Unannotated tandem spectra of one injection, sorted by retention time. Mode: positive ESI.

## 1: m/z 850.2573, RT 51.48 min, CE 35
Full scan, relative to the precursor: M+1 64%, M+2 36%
strong (above 30% of base peak): m/z 355.1295, 814.4051, 830.5032, 831.3350
medium (10-30%): m/z 267.0598, 281.0923, 325.0925, 341.0546, 370.8588, 429.0931, 444.9404, 502.9460, 576.5023, 832.2004
weak (below 10%): m/z 251.1182, 264.9693, 285.1306, 296.9368, 327.0287, 518.6757, 559.8513, 562.9823, 589.3644, 718.6437, 776.2791, 803.5822, 813.2828, 815.1976

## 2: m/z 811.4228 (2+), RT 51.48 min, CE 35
strong (above 30% of base peak): m/z 680.0959, 736.5978
medium (10-30%): m/z 681.0242, 722.6501, 737.4966, 788.0798, 1164.5571, 1165.5747
weak (below 10%): m/z 308.2745, 538.0460, 665.8102, 666.5558, 723.7285, 727.7298, 728.4817, 789.1141, 792.9347, 793.6719, 794.5535, 801.4517, 802.1597, 994.4727, 995.5209, 1065.5403, 1066.5444, 1166.6035, 1221.5629, 1222.4851

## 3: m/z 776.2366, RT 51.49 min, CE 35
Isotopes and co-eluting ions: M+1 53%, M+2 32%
strong (above 30% of base peak): m/z 281.0775, 341.0500, 355.1815, 370.9976, 429.0474, 445.0004, 502.8745, 740.4888
medium (10-30%): m/z 267.0390, 297.0470, 518.7919, 739.6901
weak (below 10%): m/z 223.2314, 249.1264, 251.1002, 264.9935, 298.7351, 325.0763, 388.6946, 415.0151, 536.3741, 553.2797, 645.4903, 702.3396, 723.6712, 757.4158, 758.0264, 759.1153

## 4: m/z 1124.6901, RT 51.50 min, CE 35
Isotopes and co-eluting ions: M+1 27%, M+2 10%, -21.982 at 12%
strong (above 30% of base peak): m/z 1065.6862, 1066.6538
medium (10-30%): m/z 1105.6594, 1106.6953
weak (below 10%): m/z 863.4752, 864.5737, 898.6355, 899.5920, 949.7113, 994.6123, 995.6091, 1037.5701, 1038.6211, 1061.8033, 1062.8396, 1067.6943, 1095.6726, 1096.7632, 1107.6304

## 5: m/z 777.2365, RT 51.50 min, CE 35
strong (above 30% of base peak): m/z 281.0753, 355.1088, 429.1151, 430.0489, 503.0556, 503.8476, 740.5080, 741.4731, 758.4992, 759.5820
medium (10-30%): m/z 265.1365, 267.0759, 282.0179, 341.0756, 342.1335, 370.8978, 371.9464, 444.9014, 445.7630, 500.3198, 519.5266, 603.7326, 646.1163, 702.3207, 717.5607, 731.9476, 739.4766, 749.0976

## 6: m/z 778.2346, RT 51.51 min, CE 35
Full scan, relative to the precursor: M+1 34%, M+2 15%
strong (above 30% of base peak): m/z 504.5545, 719.7661, 742.6279
medium (10-30%): m/z 266.9198, 281.0407, 283.2062, 341.0048, 429.0684, 431.1100, 502.3705, 503.2265, 507.5435, 520.4303, 524.4815, 525.2542, 552.5826, 568.5110, 600.2515, 630.2938, 686.1243, 734.3698, 739.3389, 741.2175, 745.6362, 758.6303, 759.7547, 760.7989
weak (below 10%): m/z 421.2396

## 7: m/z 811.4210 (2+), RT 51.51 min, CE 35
strong (above 30% of base peak): m/z 680.0799, 736.5584
medium (10-30%): m/z 722.6375, 737.4991, 788.1580, 1164.5208, 1165.5408
weak (below 10%): m/z 308.2083, 456.1655, 538.3235, 665.8184, 666.4911, 681.0159, 723.4919, 728.0710, 789.0451, 792.7368, 793.6199, 801.7153, 994.5134, 995.5269, 1065.4667, 1066.3796, 1067.3804, 1166.6073, 1221.6501, 1222.6018, 1223.4706

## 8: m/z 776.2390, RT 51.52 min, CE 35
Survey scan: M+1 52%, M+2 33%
strong (above 30% of base peak): m/z 281.1414, 341.1272, 371.0541, 429.1027, 444.8789, 502.9580, 740.0067, 740.6462
medium (10-30%): m/z 267.0200, 296.9333, 355.0743, 518.9270
weak (below 10%): m/z 223.1015, 249.1062, 251.0903, 265.0307, 269.0809, 298.7623, 325.0864, 388.7153, 415.0358, 518.2803, 562.1974, 593.5514, 645.7122, 702.4771, 757.5978, 758.8459

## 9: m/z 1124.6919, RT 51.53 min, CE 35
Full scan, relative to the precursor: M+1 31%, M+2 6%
strong (above 30% of base peak): m/z 1065.6631, 1066.6552
medium (10-30%): m/z 1106.6682
weak (below 10%): m/z 863.5145, 864.5083, 898.8932, 899.6823, 949.6392, 994.6321, 995.6299, 1037.6271, 1038.6453, 1062.7080, 1067.6321, 1095.7834, 1096.7571, 1105.6501, 1107.6484

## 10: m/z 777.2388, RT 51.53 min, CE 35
strong (above 30% of base peak): m/z 281.0905, 444.8989, 740.4739, 741.4867, 758.1838, 759.1734
medium (10-30%): m/z 269.9737, 282.1111, 297.0994, 341.1542, 370.8754, 372.0042, 428.9584, 518.8612, 520.0931, 521.2490, 552.0242, 554.1616, 646.0242, 734.2134, 739.5593, 760.4525
weak (below 10%): m/z 355.2811, 504.3157, 597.4841, 701.5076, 730.4193, 749.8607

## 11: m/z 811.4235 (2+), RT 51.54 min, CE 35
strong (above 30% of base peak): m/z 680.1110, 736.6258
medium (10-30%): m/z 666.0145, 681.0339, 722.5583, 737.5539, 788.0880, 1164.5647
weak (below 10%): m/z 308.2962, 439.2231, 456.2553, 667.0278, 723.3126, 727.6355, 728.4404, 780.3342, 789.1148, 793.0984, 793.8195, 801.7755, 802.8030, 994.4868, 1065.4724, 1066.4692, 1165.5525, 1166.6467, 1221.5963, 1222.6619

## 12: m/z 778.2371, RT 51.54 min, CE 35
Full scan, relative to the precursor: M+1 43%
strong (above 30% of base peak): m/z 281.1340, 741.5808, 742.5422, 759.4365, 760.3831
medium (10-30%): m/z 282.3042, 283.1407, 370.6802, 431.1427, 437.2904, 483.0873, 503.1556, 504.7619, 506.0554, 507.4565, 520.3084, 550.3596, 553.2703, 556.1454, 604.8317, 614.2407, 656.3052, 718.3990, 719.4891, 721.5107, 728.4672, 745.8161, 768.6268

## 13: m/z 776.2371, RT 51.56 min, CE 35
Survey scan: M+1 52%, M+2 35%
strong (above 30% of base peak): m/z 281.0891, 355.0964, 370.9082, 445.1005, 502.9091, 740.4469, 758.6560
medium (10-30%): m/z 267.1096, 340.9921, 428.9168, 518.4061, 519.0883, 701.9391, 711.2198, 739.2731, 757.3732
weak (below 10%): m/z 265.1620, 297.0680, 298.8226, 325.1136, 621.0680, 693.8267, 716.4429, 725.7436, 741.1180, 747.3925, 748.3285, 759.6573

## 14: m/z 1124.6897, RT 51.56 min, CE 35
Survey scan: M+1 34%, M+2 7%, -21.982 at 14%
strong (above 30% of base peak): m/z 1065.7346, 1066.6465
medium (10-30%): m/z 1106.6624
weak (below 10%): m/z 863.5044, 864.5187, 899.0488, 899.7690, 949.6821, 994.6116, 995.5969, 1038.6534, 1062.7361, 1067.6498, 1095.7324, 1096.6382, 1105.7861, 1107.6289

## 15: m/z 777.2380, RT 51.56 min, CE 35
strong (above 30% of base peak): m/z 281.1150, 282.0840, 428.9492, 445.1647, 502.7538, 740.4536, 741.4067, 758.4479, 759.5295
medium (10-30%): m/z 267.1348, 297.0695, 341.0956, 342.1475, 354.9253, 356.1752, 370.8129, 430.0374, 504.0533, 518.8512, 537.1938, 553.7897, 580.3611, 702.2402, 702.8563, 704.3810, 716.3889, 717.9854
weak (below 10%): m/z 662.7856

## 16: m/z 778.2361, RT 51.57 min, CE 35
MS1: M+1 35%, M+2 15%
strong (above 30% of base peak): m/z 554.2883, 742.4058, 759.5028, 760.6221
medium (10-30%): m/z 264.8845, 267.1895, 269.0896, 280.9993, 283.2208, 318.3638, 357.2163, 372.9511, 429.0060, 431.0635, 446.8925, 473.7932, 504.9108, 525.2409, 590.8817, 621.3690, 627.2249, 702.1569, 717.4131, 732.0179, 762.7231
weak (below 10%): m/z 343.0917, 608.3004, 731.3334

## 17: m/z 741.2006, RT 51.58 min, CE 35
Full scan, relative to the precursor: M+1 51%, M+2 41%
strong (above 30% of base peak): m/z 626.4603, 722.3232, 723.4955
medium (10-30%): m/z 261.1164, 318.8179, 427.7137, 488.1640, 502.7661, 517.3373, 542.1287, 542.9739, 553.4291, 573.6609, 574.5266, 575.2235, 592.9025, 593.6197, 648.4946, 649.5600, 680.5975, 681.4748, 683.5567, 690.7867, 694.9685, 695.6155, 725.4827
weak (below 10%): m/z 555.5104, 712.7525

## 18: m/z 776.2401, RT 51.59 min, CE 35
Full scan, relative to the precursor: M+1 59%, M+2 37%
strong (above 30% of base peak): m/z 281.1262, 355.0844, 371.0513, 429.0693, 444.8802, 502.8643, 739.9476, 740.6288
medium (10-30%): m/z 265.0594, 267.1152, 297.0274, 325.0342, 341.1146, 518.9103
weak (below 10%): m/z 223.0288, 249.1008, 251.1257, 327.0290, 339.1841, 358.9542, 388.1011, 388.8289, 415.0995, 511.6718, 518.1583, 645.5108, 757.6956, 758.5755

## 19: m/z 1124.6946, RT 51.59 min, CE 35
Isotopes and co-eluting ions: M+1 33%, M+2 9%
strong (above 30% of base peak): m/z 1065.6550, 1066.6223
medium (10-30%): m/z 1106.6797
weak (below 10%): m/z 863.5759, 864.5394, 899.6343, 994.5640, 995.5962, 1037.6537, 1038.6473, 1062.6642, 1067.6575, 1095.8228, 1096.7201, 1105.7021, 1107.6458

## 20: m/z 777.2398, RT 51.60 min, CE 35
strong (above 30% of base peak): m/z 281.1101, 428.9374, 502.8456, 504.0257, 740.6210, 741.5800, 759.4662
medium (10-30%): m/z 282.1976, 341.1201, 355.1422, 370.9672, 371.8798, 416.0300, 430.1099, 445.4262, 532.5256, 553.3310, 645.4272, 702.2762, 728.4522, 729.8976, 731.2808, 739.5635, 748.4594, 754.1829, 758.5144
weak (below 10%): m/z 646.2837, 648.8156

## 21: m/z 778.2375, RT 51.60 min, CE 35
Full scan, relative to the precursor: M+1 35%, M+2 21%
strong (above 30% of base peak): m/z 281.0237, 431.3331, 731.6965, 742.7445, 750.7188, 759.7795, 760.6558
medium (10-30%): m/z 282.9243, 354.8297, 371.1594, 414.8318, 444.8568, 490.7468, 496.0690, 539.5598, 561.5185, 581.8464, 589.7018, 612.5444, 626.1407, 692.4991, 703.3228, 717.7242, 719.5936, 727.1768, 732.6542, 746.4265, 767.8810

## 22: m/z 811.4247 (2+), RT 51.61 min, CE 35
strong (above 30% of base peak): m/z 680.0750, 736.3469, 736.9932
medium (10-30%): m/z 665.8479, 680.9665, 723.1194, 787.8109, 788.5875, 793.2072, 1164.5551, 1165.5857
weak (below 10%): m/z 308.2750, 439.1290, 666.5978, 722.3596, 727.8017, 728.6825, 737.9163, 794.0362, 801.8297, 994.4561, 995.5339, 1065.5255, 1066.5127, 1166.6206, 1221.5615, 1222.5667, 1223.7142

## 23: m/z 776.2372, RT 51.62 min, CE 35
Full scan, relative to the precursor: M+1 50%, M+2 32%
strong (above 30% of base peak): m/z 281.1263, 355.0665, 371.1016, 429.0724, 503.0197, 739.9418, 740.5742
medium (10-30%): m/z 249.1710, 250.9464, 267.0745, 341.0837, 444.9286, 518.9368, 645.4522, 702.4563, 757.6581, 758.7122
weak (below 10%): m/z 265.0715, 296.9574, 298.8644, 325.0939, 502.4143, 593.4651, 701.7904, 721.5728, 729.6545, 743.5143, 753.2908

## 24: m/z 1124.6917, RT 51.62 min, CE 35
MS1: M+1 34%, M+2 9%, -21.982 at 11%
strong (above 30% of base peak): m/z 1066.6300
medium (10-30%): m/z 1065.6360, 1106.6667
weak (below 10%): m/z 863.5551, 864.4799, 994.5178, 995.6582, 1037.6891, 1038.6008, 1062.6832, 1067.6056, 1095.8588, 1096.6807, 1105.8120, 1107.7269

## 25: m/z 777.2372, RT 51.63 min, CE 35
strong (above 30% of base peak): m/z 281.1331, 282.1244, 503.7388, 740.1567, 740.8503, 741.4540, 758.5516, 759.5215
medium (10-30%): m/z 266.9850, 268.0439, 326.1595, 355.1472, 356.0182, 371.0466, 372.0783, 429.1606, 430.1412, 444.9634, 445.9554, 466.9501, 502.8420, 635.3047, 701.8206, 702.4930, 724.9722, 760.6131
weak (below 10%): m/z 251.9011, 729.6506

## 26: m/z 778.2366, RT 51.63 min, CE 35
strong (above 30% of base peak): m/z 431.1719, 445.9041, 447.0394, 503.0956, 742.5699, 759.4376, 760.3889
medium (10-30%): m/z 267.0295, 281.0087, 283.1916, 326.8260, 341.0287, 355.1971, 357.0996, 391.7746, 429.0564, 504.9398, 518.7728, 538.8862, 575.8041, 591.0762, 719.6317, 725.9139, 731.5893, 732.3544, 740.6373, 755.6743, 763.5283

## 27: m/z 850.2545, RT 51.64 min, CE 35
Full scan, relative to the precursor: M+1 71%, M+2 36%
strong (above 30% of base peak): m/z 281.1539, 355.0919, 444.9637, 814.5889, 830.4844, 831.5048
medium (10-30%): m/z 266.8763, 325.0950, 341.0886, 371.1097, 428.9926, 503.0230, 576.4511, 813.4779
weak (below 10%): m/z 249.0594, 251.0727, 296.8993, 327.0515, 518.7052, 548.1458, 553.4102, 577.1187, 593.2558, 606.2977, 798.7232, 802.7026, 804.1647, 832.6636

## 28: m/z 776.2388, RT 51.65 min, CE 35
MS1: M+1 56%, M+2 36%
strong (above 30% of base peak): m/z 281.1011, 429.0880, 502.8750, 740.5309
medium (10-30%): m/z 265.1802, 267.1178, 325.0218, 341.0857, 355.1378, 370.9112, 444.9014, 518.8704, 739.4561, 757.4291, 758.5787
weak (below 10%): m/z 248.9160, 250.9441, 297.0974, 327.0313, 563.4807, 602.7927, 631.6306, 645.7112, 665.0306, 688.1481, 701.9599, 729.2431, 759.3656

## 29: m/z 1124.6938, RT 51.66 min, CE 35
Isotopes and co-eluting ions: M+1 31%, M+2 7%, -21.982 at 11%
strong (above 30% of base peak): m/z 1065.7507, 1066.6387
medium (10-30%): m/z 1106.6962
weak (below 10%): m/z 863.4569, 864.5267, 898.4468, 899.6025, 949.7526, 994.5498, 995.5667, 1037.5977, 1038.6444, 1062.6700, 1067.7910, 1096.6281, 1105.6995, 1107.7222

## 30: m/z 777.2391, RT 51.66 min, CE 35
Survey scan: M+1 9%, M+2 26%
strong (above 30% of base peak): m/z 281.0466, 281.9869, 355.1268, 371.0618, 430.1092, 446.1882, 504.0643, 702.6680, 740.7480, 741.7618, 758.4079, 759.4433
medium (10-30%): m/z 266.9149, 341.1113, 342.2121, 356.0899, 429.1075, 445.4855, 519.6870, 522.3496, 610.4966, 665.0358, 719.4384, 730.4055, 731.5479, 737.6602, 739.4537, 768.0588

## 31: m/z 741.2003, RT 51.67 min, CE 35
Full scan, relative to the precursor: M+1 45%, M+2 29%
strong (above 30% of base peak): m/z 722.5217, 723.4050, 724.4471
medium (10-30%): m/z 281.0478, 399.2778, 441.0891, 485.2302, 518.3027, 519.2836, 554.6036, 575.3798, 648.3952, 683.4383, 695.0540, 725.4915
weak (below 10%): m/z 263.1450, 497.3419, 573.0017, 574.4766, 591.1092, 594.9024, 626.2910, 627.7232, 655.2162, 662.3811, 681.3012, 686.8666, 709.4088

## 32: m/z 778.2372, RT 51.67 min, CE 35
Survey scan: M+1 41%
strong (above 30% of base peak): m/z 741.3688, 742.5322, 759.5455, 760.4417
medium (10-30%): m/z 267.1422, 281.2014, 296.9362, 357.1767, 371.7347, 404.4460, 426.4099, 430.7476, 452.5001, 502.2955, 505.0582, 519.1728, 538.4268, 602.4047, 603.6302, 642.3324, 646.8960, 672.8047, 686.4400, 703.5749, 732.4213, 733.7357, 761.3078
weak (below 10%): m/z 749.5146

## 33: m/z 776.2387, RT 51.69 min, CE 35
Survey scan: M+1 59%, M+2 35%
strong (above 30% of base peak): m/z 281.0897, 370.9139, 428.9645, 502.8794, 740.5286
medium (10-30%): m/z 267.0722, 341.0810, 355.0889, 444.9152
weak (below 10%): m/z 249.1628, 251.1469, 265.0707, 296.9736, 298.6751, 325.0758, 326.8578, 502.2074, 518.1644, 518.9617, 553.6682, 555.3768, 645.3105, 702.2666, 729.2540, 739.5327, 757.5716, 758.5122, 759.5114

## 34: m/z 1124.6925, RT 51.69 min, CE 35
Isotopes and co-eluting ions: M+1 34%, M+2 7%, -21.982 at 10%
strong (above 30% of base peak): m/z 1065.6378, 1066.6152
medium (10-30%): m/z 1105.6213, 1106.6519
weak (below 10%): m/z 863.4585, 864.4471, 898.5646, 899.5405, 949.6627, 994.5422, 995.6105, 1037.6895, 1038.6338, 1062.6447, 1067.7363, 1095.6769, 1096.6990, 1107.6707

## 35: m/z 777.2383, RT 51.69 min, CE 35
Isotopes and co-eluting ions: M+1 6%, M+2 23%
strong (above 30% of base peak): m/z 281.1214, 282.2093, 355.1431, 371.9678, 428.9346, 503.9982, 740.5602, 741.6277, 758.9029
medium (10-30%): m/z 266.9366, 297.0204, 341.0712, 342.1014, 356.1269, 370.9159, 388.4316, 430.0177, 444.9506, 502.8994, 516.6636, 518.6301, 520.0931, 553.9844, 563.9937, 703.0063, 730.0718, 759.6359, 760.4166

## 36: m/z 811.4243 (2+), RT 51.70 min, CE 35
strong (above 30% of base peak): m/z 736.5589
medium (10-30%): m/z 666.0945, 679.8043, 680.5247, 737.4641, 787.8701, 788.6093, 1164.5524, 1165.5265
weak (below 10%): m/z 308.2832, 439.1614, 456.1978, 681.4258, 722.3917, 723.0823, 727.7458, 780.4585, 793.0828, 794.0079, 801.6768, 994.4360, 995.4540, 1065.4519, 1066.5701, 1166.5814, 1221.5623, 1222.5725, 1223.6305

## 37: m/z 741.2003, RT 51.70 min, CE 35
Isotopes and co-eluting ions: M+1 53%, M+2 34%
strong (above 30% of base peak): m/z 443.3307, 649.4617, 708.9593, 722.5281, 723.5059, 725.3542
medium (10-30%): m/z 337.3105, 470.1610, 487.5693, 500.5423, 501.4495, 518.3783, 538.2917, 573.2856, 574.4720, 575.4843, 583.2828, 585.8521, 611.9422, 626.6302, 648.3699, 681.5739, 694.3196, 695.6318, 704.1870, 705.3237, 710.5200, 724.4231

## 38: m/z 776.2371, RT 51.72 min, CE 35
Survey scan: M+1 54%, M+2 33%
strong (above 30% of base peak): m/z 281.0869, 355.1305, 429.0621, 445.1523, 502.8723, 740.5251
medium (10-30%): m/z 248.9782, 267.0781, 297.0643, 325.0263, 341.0587, 370.8702, 518.9688, 701.9785, 729.4384, 739.5513, 753.4835, 757.2932, 758.7113, 759.7275
weak (below 10%): m/z 251.0975, 265.1544, 269.0839, 444.4592, 625.8848, 632.0313, 702.8209, 757.9716

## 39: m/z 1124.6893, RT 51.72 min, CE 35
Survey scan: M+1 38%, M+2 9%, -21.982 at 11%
strong (above 30% of base peak): m/z 1066.6366
medium (10-30%): m/z 1065.6694, 1106.6963
weak (below 10%): m/z 864.4906, 899.5453, 949.5874, 994.5878, 995.5590, 1038.6438, 1062.7810, 1067.6611, 1096.6958, 1105.8750, 1107.6010

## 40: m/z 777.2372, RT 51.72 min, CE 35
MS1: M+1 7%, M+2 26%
strong (above 30% of base peak): m/z 280.9453, 282.1524, 429.1824, 430.0082, 502.8785, 503.9827, 553.5664, 702.4510, 740.4247, 741.1896, 741.8295, 759.0668, 759.8305
medium (10-30%): m/z 223.0321, 251.1158, 267.0043, 355.1836, 356.1563, 371.0410, 371.9155, 507.3928, 519.1666, 519.9135, 611.3196, 645.8140, 694.2974, 748.5339, 749.4975

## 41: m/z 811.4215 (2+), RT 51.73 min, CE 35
strong (above 30% of base peak): m/z 679.8448, 736.5656
medium (10-30%): m/z 680.5287, 737.4909, 788.1568, 1164.5393, 1165.5808
weak (below 10%): m/z 308.2356, 439.2749, 456.2512, 665.8347, 666.5116, 681.5031, 722.4177, 723.0550, 723.6917, 727.7159, 789.0563, 793.2755, 794.0554, 801.6904, 994.4692, 995.5020, 1065.4849, 1066.5632, 1166.4688, 1221.5972, 1222.6123

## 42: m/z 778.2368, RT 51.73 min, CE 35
strong (above 30% of base peak): m/z 280.9972, 370.9581, 444.6960, 503.0232, 503.9092, 504.9512, 741.4364, 742.5240
medium (10-30%): m/z 251.0881, 282.0873, 283.0954, 297.0586, 299.0732, 318.3149, 340.9290, 342.1038, 355.2064, 357.1246, 372.8391, 429.1198, 431.1376, 446.1007, 446.9590, 625.3036, 731.5675, 759.5916, 760.5417, 761.3939

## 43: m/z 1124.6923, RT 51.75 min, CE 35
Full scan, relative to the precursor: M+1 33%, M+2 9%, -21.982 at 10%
strong (above 30% of base peak): m/z 1065.7822, 1066.6506
medium (10-30%): m/z 1067.5818, 1106.6486
weak (below 10%): m/z 863.4995, 864.4601, 899.5944, 949.7264, 994.5532, 995.5752, 1022.5795, 1037.8096, 1038.6918, 1039.4895, 1095.9783, 1096.7499, 1105.7073, 1107.6648

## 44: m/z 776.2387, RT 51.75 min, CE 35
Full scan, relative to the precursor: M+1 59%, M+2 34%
strong (above 30% of base peak): m/z 281.0209, 355.0833, 370.9329, 428.8972, 445.0518, 502.7536, 740.5126
medium (10-30%): m/z 267.0347, 297.0724, 341.0967, 702.0934, 757.3754, 758.4759, 759.3265
weak (below 10%): m/z 248.9149, 251.0253, 265.1001, 324.8885, 398.9694, 518.9762, 554.8028, 645.2028, 684.5571, 715.5752, 729.4667, 739.3719, 743.5153, 767.2645

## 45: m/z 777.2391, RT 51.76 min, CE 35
strong (above 30% of base peak): m/z 281.0582, 282.0023, 370.9155, 429.0411, 430.0408, 502.9299, 503.9722, 553.2029, 740.7209, 741.6676, 758.4313, 759.5398
medium (10-30%): m/z 267.0969, 341.1003, 342.0383, 355.2159, 371.7219, 405.2031, 444.8657, 445.9202, 574.6432, 579.4936, 646.0991, 702.5032, 703.4636, 712.6328, 713.7423, 743.1740

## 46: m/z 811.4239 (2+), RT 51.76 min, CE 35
strong (above 30% of base peak): m/z 680.1148, 736.5983
medium (10-30%): m/z 722.7159, 737.4767, 788.0919, 1164.5217
weak (below 10%): m/z 308.1842, 456.2031, 555.2533, 665.7805, 666.5612, 681.0321, 723.5330, 727.3249, 728.1548, 789.0090, 793.2050, 794.0826, 801.4357, 802.0425, 994.4721, 995.4522, 1065.4629, 1066.5868, 1165.4993, 1166.5894, 1221.6105, 1222.5968

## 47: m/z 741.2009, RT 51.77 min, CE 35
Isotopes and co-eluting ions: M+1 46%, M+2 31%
strong (above 30% of base peak): m/z 518.3762, 574.3107, 722.1646, 722.9267, 723.9918, 725.4707
medium (10-30%): m/z 267.0537, 449.2958, 452.4393, 473.1682, 501.4954, 517.3054, 553.2833, 554.7495, 600.2906, 626.8022, 627.6060, 648.4254, 649.4276, 680.3743, 681.7197, 683.6024, 695.0694, 699.6168, 709.0250, 713.4284, 724.8458
weak (below 10%): m/z 655.4169

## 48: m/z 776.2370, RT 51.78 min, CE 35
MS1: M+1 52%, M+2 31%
strong (above 30% of base peak): m/z 281.0740, 370.9487, 428.9890, 502.7768, 740.5796
medium (10-30%): m/z 267.0850, 341.0699, 355.0783, 445.0917, 518.8076, 739.5679
weak (below 10%): m/z 223.1356, 248.9775, 251.0191, 265.1198, 297.1258, 325.0097, 358.6884, 415.0683, 444.4299, 645.6367, 687.4301, 702.0412, 724.2378, 729.2826, 757.4361, 758.3102, 759.0707

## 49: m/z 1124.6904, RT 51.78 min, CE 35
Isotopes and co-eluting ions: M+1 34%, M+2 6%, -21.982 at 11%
strong (above 30% of base peak): m/z 1065.6549, 1066.6270
medium (10-30%): m/z 1105.5958, 1106.6432
weak (below 10%): m/z 863.5660, 864.5133, 898.7012, 899.6816, 911.8583, 949.7253, 994.5769, 995.6443, 1037.6285, 1038.6682, 1062.6335, 1067.6394, 1095.7874, 1096.7483, 1107.6683

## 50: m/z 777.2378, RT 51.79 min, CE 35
strong (above 30% of base peak): m/z 281.0129, 355.2085, 371.0686, 429.0342, 445.2487, 503.9211, 553.1342, 702.5266, 741.0953, 741.7308, 758.2767, 758.9212, 759.6898
medium (10-30%): m/z 282.0620, 298.0048, 325.0562, 356.0767, 371.7270, 489.1675, 502.2402, 502.9768, 519.7504, 646.0742, 717.6662, 721.5411, 727.8657, 730.5020, 731.7338

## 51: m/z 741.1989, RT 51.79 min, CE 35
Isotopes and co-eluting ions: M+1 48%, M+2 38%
strong (above 30% of base peak): m/z 574.5223, 627.5594, 695.2853, 722.5414, 723.3969
medium (10-30%): m/z 280.9666, 337.1245, 456.7103, 499.5198, 500.4282, 501.5248, 518.5627, 519.4968, 553.2072, 573.2805, 626.4162, 648.3707, 649.4488, 651.8226, 683.8146, 699.1043, 724.3917, 725.1380
weak (below 10%): m/z 513.2473, 593.3636, 654.4768, 712.7656, 732.0390

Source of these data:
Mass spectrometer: LTQ-FT (Thermo Fisher Scientific)
Sample: a blank or control run
Data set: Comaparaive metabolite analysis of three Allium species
